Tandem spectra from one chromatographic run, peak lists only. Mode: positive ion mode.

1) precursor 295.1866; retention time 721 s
147.146/2 | 183.044/100 | 199.070/2 | 211.137/3 | 232.904/40 | 239.016/2 | 251.158/4 | 259.301/3 | 263.330/11 | 265.229/6 | 266.113/3 | 267.181/4 | 277.285/38 | 280.230/5

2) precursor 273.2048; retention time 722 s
111.080/4 | 129.122/8 | 143.091/82 | 161.113/100 | 241.252/18 | 255.285/3

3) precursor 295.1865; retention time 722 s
165.193/4 | 182.987/100 | 223.184/8 | 232.867/65 | 233.937/5 | 235.108/2 | 237.031/9 | 249.314/6 | 250.826/12 | 251.932/7 | 259.065/5 | 263.232/12 | 264.995/6 | 267.223/10 | 277.219/32 | 278.128/2 | 279.164/2 | 280.135/3

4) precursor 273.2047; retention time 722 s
111.132/4 | 129.117/6 | 143.051/76 | 161.037/100 | 241.183/14

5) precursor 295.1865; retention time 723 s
183.020/100 | 222.999/8 | 225.191/4 | 232.929/41 | 237.250/3 | 238.244/4 | 249.273/4 | 251.093/9 | 253.260/3 | 259.238/3 | 263.222/14 | 264.285/6 | 265.142/8 | 267.229/8 | 277.258/42 | 277.973/3 | 279.039/3 | 288.898/2

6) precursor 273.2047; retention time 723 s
111.123/3 | 129.037/5 | 143.051/71 | 161.063/100 | 228.126/2 | 241.176/16

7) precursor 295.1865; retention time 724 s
169.210/3 | 183.098/100 | 219.018/3 | 221.103/3 | 223.252/3 | 232.929/46 | 234.022/2 | 237.167/5 | 251.310/4 | 254.291/3 | 259.196/5 | 263.247/15 | 264.214/8 | 265.187/7 | 266.198/4 | 267.302/3 | 280.299/3 | 283.116/2

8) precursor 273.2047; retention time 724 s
111.102/4 | 129.101/5 | 143.100/78 | 161.079/100 | 230.179/2 | 241.163/16

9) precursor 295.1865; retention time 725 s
161.167/2 | 169.207/2 | 183.079/100 | 223.034/6 | 232.911/76 | 233.975/3 | 238.282/2 | 250.217/4 | 251.120/8 | 252.314/5 | 253.309/3 | 259.237/3 | 263.224/9 | 265.055/10 | 266.253/7 | 267.300/3 | 277.270/37 | 280.308/4

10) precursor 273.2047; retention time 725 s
111.061/4 | 129.069/6 | 143.025/69 | 161.058/100 | 228.210/2 | 230.122/2 | 241.144/14 | 255.214/3

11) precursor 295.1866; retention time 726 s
167.183/2 | 171.175/3 | 183.088/100 | 203.039/2 | 223.146/2 | 225.149/2 | 232.868/75 | 233.797/4 | 235.247/2 | 250.959/5 | 259.056/4 | 264.280/2 | 265.174/9 | 266.285/3 | 267.085/4

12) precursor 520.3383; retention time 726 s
502.433/100 | 503.084/64

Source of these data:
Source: Homo sapiens
MS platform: LTQ Orbitrap Velos (Thermo Scientific)
Preparation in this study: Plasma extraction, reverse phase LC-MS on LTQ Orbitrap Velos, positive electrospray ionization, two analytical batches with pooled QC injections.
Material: maternal plasma
Data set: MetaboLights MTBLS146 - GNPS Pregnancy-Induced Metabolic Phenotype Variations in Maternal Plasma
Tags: Homo sapiens
